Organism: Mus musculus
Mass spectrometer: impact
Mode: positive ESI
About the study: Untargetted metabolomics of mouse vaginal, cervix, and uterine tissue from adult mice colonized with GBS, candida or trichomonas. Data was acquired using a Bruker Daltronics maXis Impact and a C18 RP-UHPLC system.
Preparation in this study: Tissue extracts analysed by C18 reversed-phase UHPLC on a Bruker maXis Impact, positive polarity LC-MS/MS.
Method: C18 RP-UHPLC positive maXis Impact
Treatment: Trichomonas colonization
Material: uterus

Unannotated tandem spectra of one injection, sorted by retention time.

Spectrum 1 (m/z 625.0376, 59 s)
strong (>30%): 622.029
medium (5-30%): 540.006 623.032

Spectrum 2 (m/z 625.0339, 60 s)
strong (>30%): 622.029
medium (5-30%): 540.006 623.032

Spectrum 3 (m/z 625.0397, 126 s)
strong (>30%): 622.029
medium (5-30%): 540.006 623.032

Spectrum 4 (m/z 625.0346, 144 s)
strong (>30%): 622.029
medium (5-30%): 540.006 623.032

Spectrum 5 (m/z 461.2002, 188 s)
strong (>30%): 459.185 461.199
weak (<5%): 89.059 129.101 133.085

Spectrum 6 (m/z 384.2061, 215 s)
strong (>30%): 384.205
medium (5-30%): 89.059 133.086 161.070 202.108 251.077 297.905 331.215 381.701

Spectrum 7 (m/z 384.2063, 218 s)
strong (>30%): 205.132
medium (5-30%): 156.139 178.122 183.149 206.136
weak (<5%): 72.082

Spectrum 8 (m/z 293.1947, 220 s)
strong (>30%): 72.081 137.046 212.096 230.107 248.117
medium (5-30%): 138.127 175.063 189.077 193.076 193.122 194.084 202.126 207.092 231.108 239.107 249.126 257.118 269.919

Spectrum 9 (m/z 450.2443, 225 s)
strong (>30%): 450.245
medium (5-30%): 133.085 447.238 447.740 448.244
weak (<5%): 89.060 155.073 166.089 177.113 196.086 202.110 207.053 218.100 233.072 251.079 277.095 365.149 425.217

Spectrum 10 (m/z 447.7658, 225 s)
strong (>30%): 89.060 133.089 144.078 177.111 202.108 221.140 233.071 240.114 251.081 277.099
medium (5-30%): 321.122 391.180 425.231

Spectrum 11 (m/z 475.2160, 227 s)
strong (>30%): 472.258 472.759 475.215
medium (5-30%): 89.059 102.092 403.193 473.261
weak (<5%): 130.108

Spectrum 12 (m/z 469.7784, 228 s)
strong (>30%): 89.057 133.085 177.114 262.125
medium (5-30%): 123.119 277.097 447.239

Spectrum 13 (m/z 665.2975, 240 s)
strong (>30%): 665.300
medium (5-30%): 129.103 622.032
weak (<5%): 86.097 102.052 156.080 623.022 663.286

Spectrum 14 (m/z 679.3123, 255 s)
strong (>30%): 679.317
medium (5-30%): 129.101 155.071 676.797 677.307

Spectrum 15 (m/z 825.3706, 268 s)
strong (>30%): 825.375
medium (5-30%): 155.072
weak (<5%): 120.081 129.101 207.136 622.039

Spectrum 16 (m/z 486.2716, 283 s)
strong (>30%): 486.274
medium (5-30%): 484.257
weak (<5%): 121.051 232.118 428.859

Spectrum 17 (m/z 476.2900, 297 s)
strong (>30%): 476.290
medium (5-30%): 250.178 474.280
weak (<5%): 202.110

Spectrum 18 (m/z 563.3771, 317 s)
strong (>30%): 563.377
medium (5-30%): 184.076
weak (<5%): 104.108 542.330 543.326

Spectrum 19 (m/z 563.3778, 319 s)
strong (>30%): 563.377
medium (5-30%): 184.075
weak (<5%): 104.108 542.328

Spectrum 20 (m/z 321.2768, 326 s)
strong (>30%): 209.152
medium (5-30%): 139.075 210.156 321.277

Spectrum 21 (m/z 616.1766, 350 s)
strong (>30%): 616.176
medium (5-30%): 475.995 477.989 540.005 557.164 558.166 614.182
weak (<5%): 331.951 351.965 455.988 558.022 559.174

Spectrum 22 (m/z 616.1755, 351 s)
strong (>30%): 616.175
medium (5-30%): 477.992 540.005 557.165 558.006 558.169 614.178
weak (<5%): 393.973 413.970 476.008 559.172

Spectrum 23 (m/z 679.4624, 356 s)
strong (>30%): 679.462
weak (<5%): 184.074

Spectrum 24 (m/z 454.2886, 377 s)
strong (>30%): 255.234 313.275
medium (5-30%): 256.238 311.257 314.279
weak (<5%): 95.086 257.247 280.266

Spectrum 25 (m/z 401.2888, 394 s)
strong (>30%): 401.288
medium (5-30%): 184.074 341.177 359.193
weak (<5%): 172.955 281.253 337.204

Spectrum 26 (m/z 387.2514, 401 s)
strong (>30%): 132.103 283.264
medium (5-30%): 114.091 150.113 284.267
weak (<5%): 133.104

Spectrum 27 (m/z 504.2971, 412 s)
strong (>30%): 283.264
medium (5-30%): 102.092 284.268 380.315 504.296

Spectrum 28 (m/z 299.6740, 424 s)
strong (>30%): 104.107 131.002 136.933 154.942 172.953 184.074 190.964 198.970 210.969 216.979 228.979
medium (5-30%): 86.095 112.993 124.999 149.014 180.960 246.992 258.042

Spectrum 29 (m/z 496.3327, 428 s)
strong (>30%): 297.280
medium (5-30%): 184.075 242.154 298.284 299.289 496.337
weak (<5%): 145.099

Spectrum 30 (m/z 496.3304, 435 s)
strong (>30%): 283.264 297.280
medium (5-30%): 184.072 284.266 298.283 496.331

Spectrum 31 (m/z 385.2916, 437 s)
strong (>30%): 283.264 385.292
medium (5-30%): 284.265 297.281 324.322

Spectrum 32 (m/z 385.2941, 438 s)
strong (>30%): 283.264 385.294
medium (5-30%): 284.269

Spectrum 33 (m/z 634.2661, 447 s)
strong (>30%): 311.295 510.286 634.267
medium (5-30%): 184.073 204.030 312.298 313.302 368.351 369.358 511.287
weak (<5%): 142.938 339.286

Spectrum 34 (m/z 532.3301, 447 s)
strong (>30%): 311.296 532.331
medium (5-30%): 102.093 312.298 408.348

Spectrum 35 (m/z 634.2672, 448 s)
strong (>30%): 311.295 510.283 634.269
medium (5-30%): 142.939 184.074 197.082 204.032 312.296 364.264 368.352 477.359 511.288

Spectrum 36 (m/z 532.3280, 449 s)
strong (>30%): 311.296 532.329
medium (5-30%): 102.092 312.299 408.345

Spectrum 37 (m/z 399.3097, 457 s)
strong (>30%): 399.310
medium (5-30%): 311.297 337.208
weak (<5%): 115.966 133.968 145.101 175.014 231.078 283.260 297.276 312.303 351.272

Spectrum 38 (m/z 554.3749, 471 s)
strong (>30%): 554.375
weak (<5%): 184.073 185.076 299.194 300.200 389.252 411.344 426.320 551.371 552.398

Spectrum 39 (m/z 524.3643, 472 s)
strong (>30%): 311.296
medium (5-30%): 312.298 325.313 524.367
weak (<5%): 184.075 326.316

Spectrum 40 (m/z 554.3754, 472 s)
strong (>30%): 554.375
weak (<5%): 90.977 184.075 331.213

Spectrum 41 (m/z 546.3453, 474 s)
strong (>30%): 311.294 546.344
medium (5-30%): 116.107 184.076 312.299 325.310 422.359
weak (<5%): 389.253

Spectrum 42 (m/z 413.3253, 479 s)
strong (>30%): 311.296 413.325
medium (5-30%): 312.299

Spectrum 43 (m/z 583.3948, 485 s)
strong (>30%): 583.394
weak (<5%): 117.092 505.335 580.390

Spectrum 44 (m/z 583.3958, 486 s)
strong (>30%): 583.396
weak (<5%): 184.075 389.250 478.329 519.260

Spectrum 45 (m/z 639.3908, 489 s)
strong (>30%): 639.395
medium (5-30%): 283.268 637.375
weak (<5%): 184.076

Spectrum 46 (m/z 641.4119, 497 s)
strong (>30%): 639.391 641.406
medium (5-30%): 283.265
weak (<5%): 226.953 255.229 284.271 638.396

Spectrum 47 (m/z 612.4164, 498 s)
strong (>30%): 612.415
medium (5-30%): 255.233 283.265

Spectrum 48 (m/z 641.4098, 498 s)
strong (>30%): 639.392 641.408
medium (5-30%): 283.265
weak (<5%): 133.089 255.231 311.302 638.377

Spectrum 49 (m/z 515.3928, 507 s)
strong (>30%): 515.394
weak (<5%): 363.166 513.361

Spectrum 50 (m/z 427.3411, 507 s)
strong (>30%): 427.341
medium (5-30%): 311.297
weak (<5%): 184.074

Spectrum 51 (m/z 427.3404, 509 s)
strong (>30%): 427.342
medium (5-30%): 184.076 311.299
weak (<5%): 184.895 312.294

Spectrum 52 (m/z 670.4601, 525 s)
strong (>30%): 670.459
weak (<5%): 157.103 184.077 447.300 505.337 667.425 668.428

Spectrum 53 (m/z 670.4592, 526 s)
strong (>30%): 670.459
weak (<5%): 117.091 175.134 184.074 233.172 283.262 311.295 447.295 622.030 667.421

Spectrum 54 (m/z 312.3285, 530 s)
strong (>30%): 312.329
medium (5-30%): 88.076

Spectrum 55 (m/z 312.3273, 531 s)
strong (>30%): 312.328
medium (5-30%): 88.077

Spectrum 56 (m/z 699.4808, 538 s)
strong (>30%): 699.479
medium (5-30%): 184.076
weak (<5%): 226.959 311.295 313.275 339.293 447.304

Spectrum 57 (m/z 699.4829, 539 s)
strong (>30%): 699.481
medium (5-30%): 184.075
weak (<5%): 123.117 186.125 311.297 313.276 319.227 337.275 339.292 389.248 447.298 505.328 664.443 697.466

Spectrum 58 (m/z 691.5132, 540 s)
strong (>30%): 691.513
medium (5-30%): 184.074 389.255 447.289 563.375 688.484 689.501
weak (<5%): 117.093 175.130 227.124 233.176 331.213 353.229 409.254 448.304 505.346 679.458 689.409

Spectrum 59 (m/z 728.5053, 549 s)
strong (>30%): 184.075 728.503
medium (5-30%): 146.982

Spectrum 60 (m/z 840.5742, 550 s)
strong (>30%): 184.075
medium (5-30%): 185.079 657.507 781.499 782.506 840.573
weak (<5%): 658.512

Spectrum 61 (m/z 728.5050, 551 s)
strong (>30%): 184.074 728.503
medium (5-30%): 146.983 669.450

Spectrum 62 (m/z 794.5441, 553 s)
strong (>30%): 184.075
medium (5-30%): 146.982 611.469 612.468 613.482 651.537 652.541 655.566 735.461 736.466 794.535
weak (<5%): 185.078 737.474

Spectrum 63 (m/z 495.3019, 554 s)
strong (>30%): 495.302
medium (5-30%): 494.567 495.572
weak (<5%): 495.154 495.456

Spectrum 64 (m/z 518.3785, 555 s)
strong (>30%): 361.195 417.258 473.318
medium (5-30%): 305.133 306.133 362.199 418.262 451.375 474.325
weak (<5%): 363.196

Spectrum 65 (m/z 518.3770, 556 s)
strong (>30%): 361.194 417.258
medium (5-30%): 305.132 362.197 418.262 451.377 473.321 474.322
weak (<5%): 306.139

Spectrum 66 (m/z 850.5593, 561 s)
strong (>30%): 146.983 184.075 723.494 782.573 783.572
medium (5-30%): 86.097 577.524 599.502 600.506 663.495 664.500 665.507 724.502 784.574 788.492 789.507 847.571 848.577

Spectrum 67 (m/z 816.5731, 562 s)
strong (>30%): 184.074
medium (5-30%): 146.982 185.078 637.483 761.474 816.572

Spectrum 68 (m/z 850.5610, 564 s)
strong (>30%): 146.983 184.074 723.498 782.567 783.571
medium (5-30%): 577.523 599.505 600.512 663.500 664.502 665.516 724.500 784.577 787.493 788.499 789.499 847.569 848.579

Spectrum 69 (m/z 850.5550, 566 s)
strong (>30%): 146.984 184.075 723.495 782.571 783.572
medium (5-30%): 86.098 599.502 600.505 663.499 664.494 665.516 724.500 784.571 787.488 788.495 789.499 847.566 848.579

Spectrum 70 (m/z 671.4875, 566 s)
strong (>30%): 671.490
medium (5-30%): 184.075 391.245 668.781 669.113 669.448 669.779
weak (<5%): 158.963 283.266 669.047

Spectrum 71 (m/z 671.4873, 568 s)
strong (>30%): 671.488
medium (5-30%): 156.140 184.076 335.222 668.780 669.110 669.455 669.782
weak (<5%): 311.296 336.224 391.252 668.611

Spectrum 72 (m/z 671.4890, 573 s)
strong (>30%): 671.490
medium (5-30%): 335.219 669.474
weak (<5%): 184.076 333.204 336.223 337.274 389.234 391.246 531.354 571.402 668.502 669.130

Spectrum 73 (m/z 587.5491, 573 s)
strong (>30%): 587.552
weak (<5%): 558.037

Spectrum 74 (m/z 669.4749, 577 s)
strong (>30%): 669.472
medium (5-30%): 311.296 333.209 389.233
weak (<5%): 226.954 227.129 283.265 335.222 337.270 622.037 667.448
